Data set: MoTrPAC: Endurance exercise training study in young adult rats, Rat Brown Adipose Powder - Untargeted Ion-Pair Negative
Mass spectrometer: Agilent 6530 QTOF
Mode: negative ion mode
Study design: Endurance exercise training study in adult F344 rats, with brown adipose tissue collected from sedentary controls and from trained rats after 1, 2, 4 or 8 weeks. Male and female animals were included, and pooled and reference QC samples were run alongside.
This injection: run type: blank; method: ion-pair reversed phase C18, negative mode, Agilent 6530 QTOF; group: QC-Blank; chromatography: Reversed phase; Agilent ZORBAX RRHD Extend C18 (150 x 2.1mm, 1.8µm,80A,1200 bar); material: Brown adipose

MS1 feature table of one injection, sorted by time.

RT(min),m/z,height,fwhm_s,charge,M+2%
6.39,562.074,2.9e3,5,-,-
6.39,435.013,2.6e3,5,-,-
6.39,346.977,2.5e3,6,-,-
6.39,477.060,2.5e3,5,-,-
6.39,413.974,2.4e3,5,-,-
6.39,516.038,2.3e3,5,-,-
6.39,519.048,2.2e3,5,-,-
6.39,444.040,2.1e3,7,-,-
6.39,247.013,2.0e3,7,-,-
6.39,483.994,2.0e3,6,-,-
6.39,404.025,1.8e3,6,-,-
6.39,582.042,1.6e3,6,-,-
6.39,535.069,1.6e3,4,-,-
6.39,298.956,1.3e3,4,-,-
6.41,344.982,3.6e3,8,-,-
6.41,149.993,3.5e3,8,-,-
6.41,248.076,3.3e3,4,-,-
6.41,447.968,3.0e3,10,-,-
6.41,373.977,2.7e3,10,-,-
6.41,256.040,2.7e3,8,-,-
6.41,490.018,2.6e3,8,-,-
6.41,460.005,2.6e3,6,-,-
6.41,486.027,2.5e3,6,-,-
6.41,329.016,2.1e3,12,-,-
6.41,647.030,2.0e3,7,-,-
6.41,653.041,1.9e3,6,-,-
6.41,453.008,1.9e3,16,-,-
6.41,439.085,1.9e3,4,-,-
6.41,530.057,1.5e3,4,-,-
6.43,449.999,3.8e3,8,-,-
6.43,114.934,3.0e3,25,-,-
6.43,614.005,2.8e3,8,-,-
6.43,408.014,2.7e3,8,-,-
6.43,498.005,2.2e3,5,-,-
6.43,584.971,2.1e3,7,-,-
6.43,502.050,1.8e3,8,-,-
6.43,539.003,1.7e3,7,-,-
6.43,535.014,1.3e3,5,-,-
6.44,368.971,2.0e3,8,-,-
6.44,411.019,1.6e3,19,-,-
6.44,528.994,1.5e3,10,-,-
6.44,535.925,1.5e3,8,-,-
6.44,657.963,1.3e3,5,-,-
6.46,519.962,1.3e3,11,-,-
6.46,455.008,1.2e3,7,-,-
6.48,532.922,1.6e3,17,-,-
6.48,617.921,1.5e3,9,-,-
6.48,376.966,1.4e3,13,-,-
6.48,511.940,1.2e3,7,-,-
6.49,534.919,3.7e3,10,-,-
6.49,394.962,2.6e3,16,-,-
6.49,490.157,2.1e3,53,-,-
6.49,478.880,2.1e3,8,-,-
6.49,232.869,2.0e3,35,-,-
6.49,477.142,1.7e3,21,-,-
6.49,670.980,1.6e3,9,-,-
6.49,396.874,1.5e3,9,-,-
6.49,676.910,1.5e3,12,-,-
6.49,508.952,1.5e3,6,-,-
6.49,543.005,1.3e3,8,-,-
6.51,582.958,3.8e3,11,-,-
6.51,562.977,3.1e3,10,-,-
6.51,158.940,2.8e3,23,-,-
6.51,592.939,2.6e3,38,-,-
6.51,460.911,2.4e3,9,-,-
6.51,432.953,2.0e3,29,-,-
6.51,438.963,1.9e3,9,-,-
6.51,608.962,1.5e3,7,-,-
6.51,232.976,1.2e3,8,-,-
6.53,476.957,3.7e3,27,-,-
6.53,558.945,3.5e3,12,-,-
6.53,618.919,3.4e3,17,-,-
6.53,408.983,3.3e3,65,-,-
6.53,490.987,2.7e3,67,-,-
6.53,412.929,2.5e3,68,-,-
6.53,370.934,2.4e3,13,-,-
6.53,682.944,2.4e3,12,-,-
6.53,588.980,2.1e3,19,-,-
6.53,610.899,1.8e3,5,-,-
6.53,588.893,1.8e3,8,-,-
6.53,636.886,1.7e3,6,-,-
6.53,538.921,1.7e3,12,-,-
6.53,514.949,1.6e3,5,-,-
6.53,788.952,1.5e3,22,-,-
6.53,724.923,1.3e3,8,-,-
6.53,384.923,1.3e3,9,-,-
6.53,614.919,1.2e3,9,-,-
6.53,654.885,1.2e3,13,-,-
6.54,574.958,3.5e3,27,-,-
6.54,700.925,2.5e3,15,-,-
6.54,552.896,2.3e3,7,-,-
6.54,526.956,2.2e3,11,-,-
6.54,370.928,2.1e3,7,-,-
6.54,564.960,2.1e3,14,-,-
6.54,545.015,2.1e3,22,-,-
6.54,706.945,1.9e3,8,-,-
6.54,746.963,1.9e3,10,-,-
6.54,450.919,1.6e3,11,-,-
6.54,702.911,1.5e3,6,-,-
6.54,462.925,1.5e3,5,-,-
6.54,420.889,1.3e3,12,-,-
6.56,640.947,3.6e3,50,-,-
6.56,576.929,3.2e3,9,-,-
6.56,510.937,2.6e3,8,-,-
6.56,464.018,2.4e3,11,-,-
6.56,402.970,2.3e3,18,-,-
6.56,202.988,2.2e3,40,-,-
6.56,356.967,2.1e3,45,-,-
6.56,554.877,2.0e3,12,-,-
6.56,578.922,1.8e3,9,-,-
6.56,612.896,1.8e3,9,-,-
6.56,345.275,1.6e3,33,-,-
6.56,716.933,1.6e3,10,-,-
6.56,238.968,1.6e3,29,-,-
6.56,718.907,1.5e3,13,-,-
6.56,694.896,1.5e3,8,-,-
6.58,358.955,3.7e3,27,-,-
6.58,634.923,2.7e3,15,-,-
6.58,552.883,2.0e3,8,-,-
6.58,636.895,1.8e3,7,-,-
6.58,486.972,1.7e3,6,-,-
6.58,782.926,1.7e3,10,-,-
6.58,512.933,1.7e3,7,-,-
6.58,450.971,1.5e3,10,-,-
6.58,563.989,1.2e3,11,-,-
6.59,276.942,3.1e3,17,-,-
6.59,631.006,2.9e3,7,-,-
6.59,320.964,2.1e3,9,-,-
6.59,542.937,1.9e3,12,-,-
6.59,444.968,1.5e3,10,-,-
6.59,519.958,1.5e3,19,-,-
6.59,666.952,1.4e3,11,-,-
6.59,708.949,1.4e3,11,-,-
6.59,269.015,1.4e3,6,-,-
6.59,354.945,1.3e3,9,-,-
6.61,418.973,3.8e3,11,-,-
6.61,364.968,3.2e3,10,-,-
6.61,96.970,3.1e3,8,-,-
6.61,575.059,2.9e3,4,-,-
6.61,363.011,2.7e3,5,-,-
6.61,173.014,2.5e3,27,-,-
6.61,193.982,2.4e3,6,-,-
6.61,373.955,2.3e3,7,-,-
6.61,78.960,2.1e3,7,-,-
6.61,500.105,1.8e3,55,-,-
6.61,369.156,1.6e3,55,-,-
6.61,426.946,1.3e3,4,-,-
6.61,662.899,1.3e3,11,-,-
6.61,317.982,1.3e3,16,-,-
6.61,760.909,1.2e3,6,-,-
6.63,326.978,3.4e3,12,-,-
6.63,584.962,2.4e3,11,-,-
6.63,560.942,2.3e3,21,-,-
6.63,220.996,1.2e3,6,-,-
6.64,487.058,3.3e3,8,-,-
6.64,527.015,3.2e3,11,-,-
6.64,344.997,2.5e3,12,-,-
6.64,520.976,2.2e3,9,-,-
6.64,591.073,2.2e3,4,-,-
6.64,343.995,2.1e3,17,-,-
6.64,244.974,2.0e3,7,-,-
6.64,426.994,2.0e3,13,-,-
6.64,403.018,1.9e3,9,-,-
6.64,435.959,1.8e3,41,-,-
6.64,351.972,1.7e3,8,-,-
6.64,473.065,1.3e3,5,-,-
6.64,507.033,1.3e3,13,-,-
6.64,744.911,1.2e3,14,-,-
6.66,645.043,3.0e3,7,-,-
6.66,391.068,2.8e3,7,-,-
6.66,433.144,2.5e3,5,-,-
6.66,492.945,2.4e3,25,-,-
6.66,563.041,2.4e3,11,-,-
6.66,502.974,2.3e3,6,-,-
6.66,227.060,2.2e3,5,-,-
6.66,609.077,2.0e3,7,-,-
6.66,263.035,1.9e3,5,-,-
6.66,421.022,1.9e3,8,-,-
6.66,162.889,1.8e3,32,-,-
6.66,509.129,1.8e3,5,-,-
6.66,521.055,1.7e3,9,-,-
6.66,321.017,1.7e3,9,-,-
6.66,745.015,1.6e3,6,-,-
6.66,498.921,1.5e3,12,-,-
6.66,591.132,1.5e3,4,-,-
6.66,456.266,1.3e3,4,-,-
6.68,651.063,3.8e3,7,-,-
6.68,116.972,3.5e3,27,-,-
6.68,485.022,3.3e3,8,-,-
6.68,533.087,3.3e3,7,-,-
6.68,303.045,3.1e3,9,-,-
6.68,385.024,2.1e3,9,-,-
6.68,396.876,1.8e3,61,-,-
6.68,727.047,1.6e3,5,-,-
6.68,503.025,1.6e3,8,-,-
6.68,514.957,1.5e3,11,-,-
6.68,513.056,1.5e3,6,-,-
6.68,360.966,1.4e3,16,-,-
6.68,198.931,1.4e3,33,-,-
6.68,426.029,1.4e3,51,-,-
